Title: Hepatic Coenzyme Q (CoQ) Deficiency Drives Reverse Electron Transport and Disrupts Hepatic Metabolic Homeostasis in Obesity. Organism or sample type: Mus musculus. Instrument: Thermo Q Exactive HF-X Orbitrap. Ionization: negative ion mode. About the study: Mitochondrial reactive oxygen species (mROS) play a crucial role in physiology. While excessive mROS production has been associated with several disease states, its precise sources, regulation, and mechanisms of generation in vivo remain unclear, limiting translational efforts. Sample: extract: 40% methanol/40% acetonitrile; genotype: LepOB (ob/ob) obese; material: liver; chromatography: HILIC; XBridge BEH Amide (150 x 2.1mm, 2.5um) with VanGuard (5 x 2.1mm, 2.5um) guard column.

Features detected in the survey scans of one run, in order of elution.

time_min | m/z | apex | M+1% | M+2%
2.92 | 261.022 | 3.3e4 | - | -
2.92 | 141.048 | 2.9e4 | - | -
2.92 | 221.030 | 2.7e4 | - | -
2.92 | 140.010 | 2.3e4 | - | -
2.92 | 284.983 | 2.1e4 | - | -
2.92 | 419.011 | 2.0e4 | - | -
2.92 | 337.008 | 2.0e4 | - | -
2.92 | 403.046 | 1.8e4 | - | -
2.92 | 343.025 | 1.8e4 | - | -
2.92 | 181.917 | 1.7e4 | - | -
2.92 | 301.015 | 1.6e4 | - | -
2.92 | 179.019 | 1.6e4 | - | -
2.92 | 122.976 | 1.6e4 | - | -
2.92 | 155.033 | 1.4e4 | - | -
2.92 | 303.146 | 1.3e4 | - | -
2.94 | 204.971 | 4.6e4 | - | -
2.94 | 254.935 | 2.7e4 | - | -
2.94 | 345.866 | 2.3e4 | - | -
2.94 | 144.013 | 1.8e4 | - | -
2.94 | 134.809 | 1.8e4 | - | -
2.94 | 180.813 | 1.7e4 | - | -
2.94 | 256.933 | 1.7e4 | - | -
2.94 | 132.813 | 1.7e4 | - | -
2.97 | 100.023 | 1.9e4 | - | -
2.99 | 254.016 | 7.8e4 | 9 | -
2.99 | 182.940 | 1.8e4 | - | -
2.99 | 258.026 | 1.6e4 | - | -
3.01 | 178.945 | 1.1e5 | - | -
3.01 | 381.010 | 8.1e4 | 14 | -
3.01 | 270.943 | 3.4e4 | - | -
3.01 | 463.013 | 2.8e4 | - | -
3.01 | 252.970 | 2.1e4 | - | -
3.01 | 414.985 | 1.9e4 | - | -
3.01 | 368.977 | 1.8e4 | - | -
3.01 | 283.029 | 1.8e4 | - | -
3.01 | 228.932 | 1.7e4 | - | -
3.01 | 229.001 | 1.6e4 | - | -
3.01 | 124.988 | 1.3e4 | - | -
3.01 | 205.036 | 1.3e4 | - | -
3.04 | 181.010 | 1.1e5 | - | -
3.04 | 114.920 | 8.3e4 | - | -
3.04 | 338.999 | 6.9e4 | - | -
3.04 | 160.908 | 6.7e4 | - | -
3.04 | 322.968 | 5.1e4 | - | -
3.04 | 233.031 | 3.5e4 | - | -
3.04 | 216.982 | 2.8e4 | - | -
3.04 | 181.917 | 2.7e4 | - | -
3.04 | 251.839 | 2.5e4 | - | -
3.04 | 428.932 | 2.1e4 | - | -
3.04 | 310.935 | 1.9e4 | - | -
3.04 | 164.929 | 1.7e4 | - | -
3.04 | 203.854 | 1.7e4 | - | -
3.04 | 414.097 | 1.6e4 | - | -
3.04 | 236.992 | 1.4e4 | - | -
3.06 | 204.971 | 7.0e4 | - | -
3.06 | 345.016 | 3.2e4 | - | -
3.06 | 236.005 | 2.9e4 | - | -
3.06 | 162.960 | 1.8e4 | - | -
3.06 | 259.013 | 1.6e4 | - | -
3.06 | 178.843 | 1.4e4 | - | -
3.06 | 325.108 | 1.3e4 | - | -
3.10 | 240.964 | 3.0e4 | - | -
3.10 | 201.855 | 2.1e4 | - | -
3.10 | 176.844 | 1.3e4 | - | -
3.13 | 249.841 | 1.5e5 | - | -
3.13 | 176.984 | 6.9e4 | - | -
3.13 | 180.943 | 4.1e4 | - | -
3.13 | 328.985 | 4.0e4 | - | -
3.13 | 404.971 | 4.0e4 | - | -
3.13 | 286.974 | 3.9e4 | - | -
3.13 | 138.965 | 3.6e4 | - | -
3.13 | 232.979 | 3.5e4 | - | -
3.13 | 362.960 | 3.2e4 | - | -
3.13 | 188.940 | 2.5e4 | - | -
3.13 | 100.986 | 2.3e4 | - | -
3.13 | 346.929 | 2.1e4 | - | -
3.13 | 486.974 | 2.0e4 | - | -
3.13 | 410.988 | 1.9e4 | - | -
3.13 | 444.963 | 1.9e4 | - | -
3.13 | 144.976 | 1.7e4 | - | -
3.13 | 416.976 | 1.6e4 | - | -
3.15 | 76.970 | 9.8e4 | - | -
3.15 | 181.917 | 3.7e4 | - | -
3.15 | 182.922 | 3.3e4 | - | -
3.15 | 280.957 | 2.6e4 | - | -
3.15 | 276.036 | 1.8e4 | - | -
3.15 | 456.996 | 1.8e4 | - | -
3.15 | 256.809 | 1.7e4 | - | -
3.18 | 238.757 | 4.5e4 | - | -
3.18 | 116.918 | 4.4e4 | - | -
3.18 | 135.029 | 1.2e4 | - | -
3.20 | 114.921 | 1.1e5 | - | -
3.20 | 256.996 | 1.0e5 | - | -
3.20 | 246.981 | 8.6e4 | 6 | -
3.20 | 95.980 | 3.3e4 | - | -
3.20 | 273.886 | 3.0e4 | - | -
3.20 | 258.987 | 1.3e4 | - | -
3.23 | 132.982 | 5.0e4 | - | -
3.23 | 263.013 | 4.2e4 | - | -
3.23 | 216.924 | 2.1e4 | - | -
